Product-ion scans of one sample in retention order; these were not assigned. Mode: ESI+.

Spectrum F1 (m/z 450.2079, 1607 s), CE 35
- 218.161, int 55
- 365.225, int 999

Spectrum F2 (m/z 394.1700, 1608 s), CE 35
- 179.019, int 863
- 196.936, int 999
- 215.111, int 454
- 229.022, int 386
- 232.103, int 273
- 247.075, int 518
- 340.879, int 329
- 358.139, int 520
- 358.910, int 436
- 376.078, int 425

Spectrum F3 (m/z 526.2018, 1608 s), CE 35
- 202.144, int 705
- 318.106, int 148
- 346.076, int 423
- 350.222, int 402
- 360.166, int 140
- 364.219, int 999
- 369.713, int 158
- 378.851, int 203
- 508.154, int 709
- 517.595, int 298

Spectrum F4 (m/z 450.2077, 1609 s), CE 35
- 218.099, int 75
- 365.096, int 999

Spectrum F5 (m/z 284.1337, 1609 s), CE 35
- 95.046, int 342
- 105.004, int 484
- 135.009, int 365
- 240.103, int 636
- 248.240, int 414
- 249.047, int 423
- 265.305, int 841
- 266.250, int 756
- 266.974, int 999
- 269.991, int 405

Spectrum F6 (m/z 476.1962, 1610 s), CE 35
- 279.164, int 160
- 282.272, int 169
- 282.971, int 216
- 296.980, int 167
- 325.080, int 260
- 329.134, int 241
- 338.356, int 249
- 338.989, int 999
- 458.223, int 830
- 458.989, int 809

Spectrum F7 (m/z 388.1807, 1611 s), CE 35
- 114.946, int 52
- 162.873, int 52
- 190.013, int 54
- 208.136, int 124
- 209.130, int 70
- 225.952, int 246
- 238.836, int 999
- 258.804, int 114
- 294.868, int 199
- 370.169, int 227

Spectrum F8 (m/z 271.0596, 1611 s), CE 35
- 118.939, int 132
- 144.915, int 118
- 152.941, int 999
- 203.102, int 195
- 224.968, int 273
- 227.085, int 287
- 229.226, int 347
- 243.078, int 159
- 252.173, int 187
- 253.152, int 444

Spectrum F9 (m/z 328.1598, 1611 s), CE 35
- 102.937, int 112
- 148.982, int 836
- 166.049, int 231
- 213.077, int 137
- 282.162, int 141
- 292.316, int 245
- 293.078, int 191
- 309.203, int 349
- 310.283, int 999
- 311.120, int 160

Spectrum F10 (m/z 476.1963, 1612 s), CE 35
- 162.939, int 127
- 279.070, int 182
- 282.853, int 188
- 321.036, int 547
- 325.131, int 136
- 329.160, int 96
- 338.341, int 310
- 339.065, int 757
- 458.231, int 376
- 458.839, int 999

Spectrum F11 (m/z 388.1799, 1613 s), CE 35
- 148.956, int 51
- 208.126, int 229
- 208.986, int 125
- 226.137, int 602
- 238.840, int 999
- 258.888, int 42
- 341.076, int 44
- 358.241, int 89
- 370.229, int 337
- 371.132, int 136

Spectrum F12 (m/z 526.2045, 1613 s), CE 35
- 202.117, int 643
- 346.298, int 283
- 350.240, int 511
- 364.138, int 999
- 379.445, int 119
- 397.155, int 121
- 433.358, int 115
- 482.216, int 134
- 490.252, int 122
- 508.237, int 625

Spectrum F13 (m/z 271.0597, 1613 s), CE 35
- 119.034, int 117
- 139.037, int 221
- 144.977, int 162
- 152.967, int 999
- 203.062, int 266
- 211.079, int 103
- 225.117, int 298
- 228.998, int 515
- 243.217, int 184
- 252.921, int 612

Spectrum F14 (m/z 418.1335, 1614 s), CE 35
- 133.981, int 58
- 151.955, int 158
- 170.088, int 239
- 332.160, int 289
- 338.149, int 103
- 356.248, int 434
- 374.185, int 999
- 400.206, int 650

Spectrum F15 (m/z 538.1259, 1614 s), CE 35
- 231.075, int 54
- 305.993, int 103
- 317.131, int 48
- 334.031, int 999
- 409.041, int 720
- 520.156, int 106

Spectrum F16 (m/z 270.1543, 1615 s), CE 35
- 145.045, int 163
- 152.941, int 999
- 163.124, int 124
- 224.056, int 175
- 225.033, int 234
- 226.113, int 216
- 229.115, int 455
- 233.992, int 117
- 252.272, int 726
- 253.085, int 469

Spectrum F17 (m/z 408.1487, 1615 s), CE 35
- 211.037, int 999
- 228.747, int 81
- 246.000, int 66
- 261.073, int 468
- 279.144, int 65
- 390.210, int 48

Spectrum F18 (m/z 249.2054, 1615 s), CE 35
- 100.942, int 88
- 114.884, int 366
- 116.972, int 112
- 172.972, int 999
- 174.826, int 99
- 189.052, int 66
- 202.987, int 290
- 230.999, int 806
- 232.071, int 67
- 240.151, int 71

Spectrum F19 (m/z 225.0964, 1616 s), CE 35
- 105.039, int 108
- 165.086, int 102
- 179.159, int 104
- 181.146, int 78
- 183.970, int 109
- 189.198, int 123
- 197.101, int 110
- 207.114, int 999
- 208.230, int 162
- 209.123, int 188

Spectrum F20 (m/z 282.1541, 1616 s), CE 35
- 85.008, int 125
- 163.010, int 102
- 211.075, int 47
- 229.101, int 999
- 246.134, int 68
- 246.739, int 438
- 264.163, int 68

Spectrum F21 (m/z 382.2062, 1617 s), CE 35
- 121.094, int 153
- 137.120, int 104
- 149.026, int 312
- 166.959, int 999
- 220.141, int 372
- 293.054, int 393
- 311.096, int 372
- 328.782, int 301
- 364.204, int 471
- 365.078, int 158

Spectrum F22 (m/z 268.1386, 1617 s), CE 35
- 88.944, int 165
- 135.926, int 389
- 194.129, int 77
- 196.978, int 139
- 221.985, int 248
- 226.232, int 91
- 232.999, int 553
- 250.139, int 999
- 251.002, int 928
- 251.979, int 69

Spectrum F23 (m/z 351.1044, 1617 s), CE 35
- 176.028, int 282
- 187.073, int 142
- 219.128, int 589
- 227.077, int 241
- 253.135, int 609
- 263.208, int 119
- 294.959, int 118
- 305.160, int 758
- 307.164, int 200
- 333.241, int 999

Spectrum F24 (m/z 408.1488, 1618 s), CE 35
- 211.128, int 999
- 245.847, int 55
- 261.019, int 247

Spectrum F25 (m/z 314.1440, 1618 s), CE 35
- 134.878, int 375
- 296.015, int 120
- 296.832, int 999

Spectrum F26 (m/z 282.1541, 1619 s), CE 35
- 84.922, int 73
- 162.925, int 93
- 228.941, int 999
- 246.833, int 293
- 264.136, int 72

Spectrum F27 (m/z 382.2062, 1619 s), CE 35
- 120.950, int 196
- 149.067, int 327
- 167.102, int 999
- 220.155, int 481
- 292.984, int 436
- 310.879, int 394
- 328.915, int 230
- 346.132, int 243
- 364.191, int 698
- 364.996, int 232

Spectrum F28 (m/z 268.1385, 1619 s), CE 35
- 89.000, int 204
- 136.010, int 360
- 169.820, int 90
- 197.130, int 100
- 212.112, int 84
- 222.135, int 116
- 231.995, int 119
- 232.889, int 624
- 250.259, int 999
- 251.029, int 844

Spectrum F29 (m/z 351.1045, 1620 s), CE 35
- 186.917, int 251
- 188.123, int 572
- 189.084, int 316
- 219.073, int 868
- 246.264, int 248
- 253.057, int 679
- 305.058, int 999
- 307.021, int 836
- 332.214, int 242
- 333.180, int 966

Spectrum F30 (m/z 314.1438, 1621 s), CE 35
- 134.885, int 462
- 296.144, int 285
- 296.812, int 999

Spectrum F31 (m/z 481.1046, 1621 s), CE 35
- 352.045, int 999
- 463.226, int 68

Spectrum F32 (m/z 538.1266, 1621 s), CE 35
- 231.079, int 55
- 306.088, int 116
- 317.170, int 43
- 334.027, int 999
- 409.047, int 707
- 520.092, int 131

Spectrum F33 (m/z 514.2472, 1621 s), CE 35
- 203.912, int 154
- 317.344, int 157
- 363.351, int 214
- 382.285, int 276
- 393.742, int 250
- 408.061, int 185
- 470.144, int 180
- 478.089, int 448
- 496.133, int 999
- 497.160, int 164

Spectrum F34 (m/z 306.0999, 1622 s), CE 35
- 143.982, int 999

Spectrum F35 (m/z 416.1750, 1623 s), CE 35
- 152.048, int 437
- 166.008, int 88
- 254.132, int 227
- 320.245, int 107
- 320.911, int 530
- 338.746, int 999
- 353.107, int 43
- 398.282, int 144
- 399.027, int 54

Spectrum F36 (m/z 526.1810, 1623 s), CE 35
- 156.080, int 170
- 202.089, int 657
- 300.254, int 156
- 346.961, int 157
- 352.101, int 155
- 364.064, int 999
- 379.199, int 308
- 397.240, int 269
- 479.807, int 179
- 508.273, int 739

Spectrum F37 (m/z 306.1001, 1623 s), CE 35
- 143.987, int 999

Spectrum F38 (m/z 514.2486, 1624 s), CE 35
- 259.035, int 537
- 316.715, int 346
- 344.400, int 381
- 350.686, int 456
- 352.261, int 332
- 378.117, int 388
- 382.272, int 347
- 393.307, int 342
- 496.064, int 999
- 505.008, int 332

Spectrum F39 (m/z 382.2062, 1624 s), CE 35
- 168.035, int 312
- 203.029, int 182
- 204.090, int 276
- 221.179, int 816
- 251.128, int 249
- 263.214, int 495
- 293.999, int 243
- 347.307, int 285
- 365.114, int 999
- 366.241, int 277

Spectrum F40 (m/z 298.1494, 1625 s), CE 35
- 101.024, int 156
- 118.926, int 815
- 135.976, int 293
- 166.062, int 999
- 179.977, int 340
- 252.142, int 60
- 263.078, int 669
- 280.238, int 611
- 280.924, int 412
- 289.008, int 104

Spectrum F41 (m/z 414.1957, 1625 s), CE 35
- 146.001, int 200
- 217.050, int 46
- 252.050, int 999
- 396.253, int 69

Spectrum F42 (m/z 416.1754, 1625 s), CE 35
- 151.952, int 999
- 162.968, int 62
- 254.151, int 187
- 321.050, int 383
- 337.976, int 69
- 338.974, int 841
- 353.288, int 82
- 398.257, int 130

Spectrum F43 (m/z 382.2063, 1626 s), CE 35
- 168.118, int 142
- 203.100, int 141
- 204.192, int 344
- 221.034, int 717
- 251.156, int 295
- 263.069, int 219
- 294.000, int 144
- 312.154, int 152
- 337.151, int 208
- 365.116, int 999

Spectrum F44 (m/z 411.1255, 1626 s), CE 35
- 393.213, int 999

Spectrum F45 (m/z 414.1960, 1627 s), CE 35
- 145.992, int 207
- 199.007, int 66
- 217.040, int 86
- 251.102, int 42
- 252.030, int 999
- 396.178, int 153

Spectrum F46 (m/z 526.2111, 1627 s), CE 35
- 202.102, int 329
- 295.243, int 117
- 346.166, int 260
- 350.202, int 318
- 352.062, int 343
- 353.173, int 378
- 364.162, int 999
- 379.312, int 157
- 397.075, int 266
- 508.118, int 769

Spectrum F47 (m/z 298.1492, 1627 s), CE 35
- 101.044, int 237
- 118.873, int 999
- 135.954, int 228
- 166.002, int 628
- 180.093, int 548
- 252.069, int 53
- 262.913, int 707
- 280.049, int 412
- 280.887, int 554

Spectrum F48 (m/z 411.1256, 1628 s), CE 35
- 393.138, int 999

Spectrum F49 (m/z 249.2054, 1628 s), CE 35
- 100.892, int 68
- 114.925, int 358
- 117.015, int 115
- 173.120, int 999
- 175.215, int 106
- 190.988, int 48
- 193.120, int 70
- 202.990, int 314
- 230.989, int 974
- 232.034, int 94

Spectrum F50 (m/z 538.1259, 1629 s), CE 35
- 231.055, int 64
- 306.069, int 98
- 307.067, int 52
- 317.113, int 42
- 334.060, int 999
- 334.992, int 502
- 409.120, int 870
- 410.093, int 367
- 520.189, int 96
- 521.131, int 89

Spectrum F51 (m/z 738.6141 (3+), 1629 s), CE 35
- 684.442, int 486
- 695.872, int 999
- 709.826, int 483
- 721.327, int 417
- 726.817, int 799
- 727.524, int 928
- 928.648, int 581
- 985.770, int 491
- 986.691, int 421
- 1043.414, int 500

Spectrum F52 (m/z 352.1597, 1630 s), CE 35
- 190.011, int 999
- 290.147, int 94
- 305.990, int 149
- 308.134, int 82
- 314.309, int 97
- 316.227, int 293
- 321.164, int 88
- 324.748, int 138
- 334.214, int 497
- 335.063, int 91

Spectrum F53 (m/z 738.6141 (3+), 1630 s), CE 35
- 619.522, int 442
- 657.784, int 212
- 683.516, int 241
- 690.035, int 300
- 695.930, int 939
- 721.701, int 228
- 727.114, int 999
- 928.526, int 432
- 986.666, int 209
- 1043.116, int 366

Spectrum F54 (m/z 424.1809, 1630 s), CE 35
- 210.766, int 310
- 213.186, int 494
- 227.018, int 780
- 258.954, int 224
- 263.108, int 999
- 277.084, int 169
- 295.212, int 374
- 310.221, int 275
- 405.845, int 420
- 406.863, int 252

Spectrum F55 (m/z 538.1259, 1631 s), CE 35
- 231.030, int 65
- 232.121, int 46
- 306.117, int 92
- 307.137, int 89
- 318.166, int 50
- 334.058, int 779
- 334.996, int 999
- 409.087, int 495
- 410.082, int 842
- 521.169, int 170

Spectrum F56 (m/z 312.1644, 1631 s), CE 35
- 179.819, int 83
- 241.261, int 87
- 266.090, int 258
- 267.221, int 112
- 271.013, int 80
- 276.836, int 162
- 284.093, int 252
- 294.033, int 999
- 295.106, int 276
- 297.956, int 70

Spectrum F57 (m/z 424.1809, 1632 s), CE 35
- 211.028, int 110
- 213.093, int 304
- 227.036, int 715
- 259.176, int 97
- 263.082, int 999
- 295.116, int 262
- 310.308, int 189
- 406.328, int 423
- 407.239, int 162
- 415.479, int 96

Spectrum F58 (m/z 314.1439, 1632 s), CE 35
- 134.999, int 423
- 135.969, int 157
- 269.301, int 118
- 271.137, int 55
- 291.899, int 56
- 296.253, int 128
- 297.066, int 654
- 297.737, int 999
- 306.139, int 148
- 308.949, int 67

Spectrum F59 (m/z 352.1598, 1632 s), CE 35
- 190.171, int 999
- 250.230, int 48
- 264.121, int 112
- 306.016, int 179
- 316.225, int 49
- 321.351, int 59
- 329.180, int 42
- 334.095, int 333
- 335.040, int 83
- 343.089, int 185

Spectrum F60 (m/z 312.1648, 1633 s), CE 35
- 123.111, int 49
- 182.110, int 96
- 208.089, int 48
- 265.986, int 170
- 271.018, int 57
- 276.123, int 94
- 276.978, int 51
- 284.258, int 128
- 294.017, int 999
- 295.019, int 128

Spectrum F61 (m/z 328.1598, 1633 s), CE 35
- 98.971, int 137
- 149.149, int 138
- 149.966, int 111
- 167.133, int 107
- 251.069, int 419
- 252.914, int 797
- 283.205, int 136
- 287.997, int 156
- 311.138, int 999
- 312.192, int 217

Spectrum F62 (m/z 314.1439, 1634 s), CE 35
- 134.869, int 177
- 135.840, int 106
- 152.976, int 41
- 269.301, int 43
- 271.085, int 73
- 273.327, int 74
- 273.974, int 44
- 297.684, int 999
- 300.222, int 183
- 306.176, int 110

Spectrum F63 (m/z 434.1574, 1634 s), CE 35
- 179.065, int 96
- 287.112, int 999
- 305.014, int 49
- 308.057, int 464
- 359.187, int 62

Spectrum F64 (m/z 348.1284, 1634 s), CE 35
- 122.958, int 163
- 151.081, int 193
- 169.006, int 999
- 179.926, int 72
- 186.061, int 82
- 216.058, int 74
- 330.232, int 141
- 331.066, int 45

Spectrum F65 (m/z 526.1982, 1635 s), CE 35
- 293.956, int 218
- 350.127, int 867
- 352.196, int 218
- 353.078, int 412
- 364.215, int 656
- 379.074, int 654
- 466.819, int 171
- 482.350, int 283
- 508.225, int 999
- 516.805, int 175

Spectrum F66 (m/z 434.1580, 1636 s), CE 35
- 179.031, int 92
- 287.147, int 999
- 308.055, int 477
- 359.172, int 69

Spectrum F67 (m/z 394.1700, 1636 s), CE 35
- 165.932, int 110
- 377.173, int 999

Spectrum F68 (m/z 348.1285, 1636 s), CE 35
- 122.983, int 171
- 150.998, int 256
- 168.974, int 999
- 180.056, int 111
- 186.124, int 73
- 215.021, int 43
- 216.043, int 53
- 234.979, int 44
- 330.037, int 117
- 330.836, int 73

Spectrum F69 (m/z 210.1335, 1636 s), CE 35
- 149.103, int 106
- 150.964, int 93
- 164.067, int 800
- 166.095, int 213
- 168.041, int 234
- 182.019, int 524
- 183.008, int 90
- 191.971, int 784
- 192.890, int 999
- 200.964, int 113

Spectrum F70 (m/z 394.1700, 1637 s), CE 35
- 166.074, int 85
- 377.135, int 999

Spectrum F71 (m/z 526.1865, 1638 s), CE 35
- 202.133, int 311
- 262.061, int 305
- 334.071, int 318
- 346.110, int 268
- 350.032, int 636
- 352.176, int 694
- 353.045, int 611
- 364.155, int 790
- 392.439, int 307
- 508.199, int 999

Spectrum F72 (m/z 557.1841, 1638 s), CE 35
- 379.302, int 253
- 380.407, int 173
- 395.237, int 999
- 396.457, int 98
- 407.120, int 93
- 420.923, int 140
- 428.365, int 109
- 492.969, int 104
- 538.971, int 227
- 548.488, int 109

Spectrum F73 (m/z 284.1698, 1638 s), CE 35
- 108.905, int 289
- 149.085, int 339
- 230.913, int 242
- 238.125, int 341
- 247.312, int 431
- 248.239, int 245
- 249.053, int 462
- 265.285, int 401
- 266.083, int 999
- 270.159, int 826

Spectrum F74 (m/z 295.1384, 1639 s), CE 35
- 111.973, int 200
- 129.900, int 158
- 166.116, int 506
- 216.984, int 123
- 249.115, int 371
- 250.265, int 151
- 267.125, int 157
- 277.095, int 999
- 286.288, int 112
- 287.066, int 145

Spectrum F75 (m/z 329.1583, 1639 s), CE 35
- 149.024, int 461
- 149.993, int 223
- 167.081, int 367
- 215.100, int 337
- 250.957, int 349
- 252.848, int 785
- 271.211, int 211
- 293.262, int 309
- 311.125, int 999
- 312.096, int 550

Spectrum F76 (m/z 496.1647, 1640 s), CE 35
- 162.881, int 269
- 207.229, int 197
- 267.079, int 639
- 284.262, int 154
- 302.816, int 714
- 320.216, int 467
- 321.005, int 999
- 338.903, int 628
- 356.143, int 556
- 464.290, int 255

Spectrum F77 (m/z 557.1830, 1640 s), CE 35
- 321.070, int 109
- 362.102, int 54
- 395.177, int 999
- 416.802, int 57
- 523.196, int 54
- 524.856, int 75
- 536.247, int 68
- 539.283, int 482
- 540.514, int 99
- 543.270, int 52

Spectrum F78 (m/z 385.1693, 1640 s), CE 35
- 168.075, int 57
- 173.134, int 99
- 213.005, int 72
- 223.117, int 89
- 252.946, int 160
- 270.180, int 165
- 307.182, int 114
- 340.904, int 157
- 367.291, int 999
- 375.923, int 210

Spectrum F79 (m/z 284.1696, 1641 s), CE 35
- 94.893, int 189
- 108.990, int 155
- 149.060, int 214
- 238.183, int 166
- 242.251, int 141
- 249.191, int 223
- 265.222, int 295
- 266.119, int 999
- 267.059, int 164
- 270.114, int 579

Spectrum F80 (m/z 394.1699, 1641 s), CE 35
- 179.123, int 309
- 196.935, int 999
- 214.957, int 666
- 247.056, int 142
- 265.011, int 96
- 330.163, int 158
- 341.116, int 118
- 358.414, int 421
- 376.148, int 221
- 377.199, int 154

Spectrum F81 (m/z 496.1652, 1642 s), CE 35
- 162.940, int 318
- 207.121, int 190
- 266.999, int 999
- 284.159, int 239
- 302.917, int 565
- 320.038, int 491
- 320.940, int 818
- 338.947, int 507
- 356.172, int 493
- 464.162, int 194

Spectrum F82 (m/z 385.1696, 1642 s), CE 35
- 205.010, int 93
- 213.122, int 123
- 223.152, int 99
- 252.911, int 357
- 255.089, int 93
- 270.170, int 102
- 294.892, int 86
- 299.164, int 80
- 334.185, int 83
- 366.990, int 999

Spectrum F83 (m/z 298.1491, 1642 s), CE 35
- 103.051, int 64
- 121.006, int 728
- 138.091, int 123
- 161.965, int 41
- 246.169, int 86
- 282.010, int 393
- 282.833, int 445
- 286.083, int 999
- 291.094, int 46

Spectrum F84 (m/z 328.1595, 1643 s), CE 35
- 103.133, int 52
- 120.987, int 999
- 148.862, int 311
- 159.990, int 54
- 166.091, int 53
- 292.165, int 80
- 293.026, int 76
- 309.111, int 105
- 310.130, int 316
- 310.922, int 153

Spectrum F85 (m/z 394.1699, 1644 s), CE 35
- 179.095, int 469
- 196.828, int 724
- 214.830, int 999
- 228.863, int 148
- 247.124, int 242
- 323.062, int 135
- 347.713, int 135
- 358.396, int 423
- 376.256, int 252
- 377.147, int 136

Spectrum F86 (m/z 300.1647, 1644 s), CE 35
- 103.056, int 49
- 120.959, int 999
- 137.889, int 128
- 246.091, int 72
- 282.069, int 499
- 282.840, int 514
- 286.100, int 719

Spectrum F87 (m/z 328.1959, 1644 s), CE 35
- 103.016, int 78
- 121.013, int 999
- 148.960, int 269
- 159.925, int 66
- 292.983, int 81
- 309.166, int 45
- 310.223, int 335
- 311.070, int 141

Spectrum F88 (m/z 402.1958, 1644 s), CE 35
- 178.079, int 235
- 240.204, int 510
- 270.279, int 315
- 316.301, int 239
- 339.169, int 282
- 340.987, int 280
- 356.167, int 237
- 358.251, int 299
- 384.179, int 999
- 385.063, int 957

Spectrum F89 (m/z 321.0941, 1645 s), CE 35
- 158.192, int 170
- 159.097, int 519
- 200.157, int 276
- 236.042, int 240
- 273.987, int 202
- 275.094, int 426
- 302.086, int 310
- 303.147, int 999
- 304.129, int 137
- 311.726, int 179

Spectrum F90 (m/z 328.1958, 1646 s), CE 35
- 103.046, int 58
- 120.909, int 999
- 148.987, int 141
- 310.262, int 239

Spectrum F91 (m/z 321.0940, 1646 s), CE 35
- 141.074, int 200
- 158.006, int 381
- 158.962, int 461
- 192.093, int 218
- 200.037, int 280
- 274.242, int 196
- 275.113, int 474
- 302.197, int 539
- 303.177, int 999
- 312.142, int 193

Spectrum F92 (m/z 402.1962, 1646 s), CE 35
- 240.018, int 195
- 241.180, int 144
- 270.137, int 404
- 335.920, int 205
- 338.019, int 257
- 355.879, int 237
- 358.157, int 237
- 384.141, int 999
- 385.301, int 307
- 393.255, int 155

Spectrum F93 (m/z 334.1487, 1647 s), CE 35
- 137.073, int 420
- 154.068, int 129
- 172.080, int 999
- 276.029, int 132
- 280.289, int 67
- 280.996, int 673
- 290.207, int 66
- 298.343, int 109
- 316.135, int 278
- 317.012, int 91

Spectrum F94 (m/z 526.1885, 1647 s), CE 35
- 350.098, int 473
- 352.070, int 300
- 353.087, int 716
- 364.261, int 768
- 379.105, int 871
- 397.203, int 365
- 447.419, int 365
- 451.190, int 456
- 508.228, int 999
- 513.148, int 454

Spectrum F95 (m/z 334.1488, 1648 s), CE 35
- 136.971, int 457
- 154.002, int 107
- 171.976, int 999
- 275.945, int 167
- 280.987, int 719
- 288.261, int 71
- 290.149, int 77
- 316.122, int 299
- 317.051, int 58

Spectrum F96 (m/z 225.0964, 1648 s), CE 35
- 105.004, int 86
- 107.967, int 78
- 133.041, int 71
- 146.945, int 98
- 179.040, int 137
- 183.901, int 173
- 194.994, int 69
- 206.968, int 999
- 208.096, int 205
- 209.026, int 967

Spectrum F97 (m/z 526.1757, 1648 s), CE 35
- 338.176, int 124
- 346.333, int 160
- 350.160, int 320
- 352.180, int 380
- 353.144, int 999
- 364.141, int 370
- 379.171, int 221
- 397.139, int 236
- 493.475, int 177
- 508.258, int 421

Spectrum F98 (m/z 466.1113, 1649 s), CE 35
- 287.078, int 100
- 305.073, int 999
- 337.024, int 595
- 391.062, int 190
- 448.120, int 46

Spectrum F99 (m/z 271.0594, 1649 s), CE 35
- 139.023, int 91
- 150.150, int 122
- 151.941, int 336
- 153.037, int 317
- 219.056, int 117
- 226.989, int 797
- 229.094, int 142
- 236.989, int 339
- 253.162, int 129
- 271.063, int 999

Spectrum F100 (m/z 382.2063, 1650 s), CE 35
- 149.023, int 571
- 166.998, int 999
- 213.061, int 308
- 214.153, int 122
- 252.817, int 169
- 292.990, int 605
- 311.173, int 230
- 328.797, int 450
- 346.839, int 266
- 364.240, int 321

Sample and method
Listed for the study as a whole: Petroselinum crispum, blank sample
Instrument: LTQ-FT (Thermo Fisher Scientific)
Sample: cultivar: Paramount; tissue: shoot; organism: Petroselinum crispum; treatment: greenhouse grown
Project: LC-MS analysis of parsley
Repository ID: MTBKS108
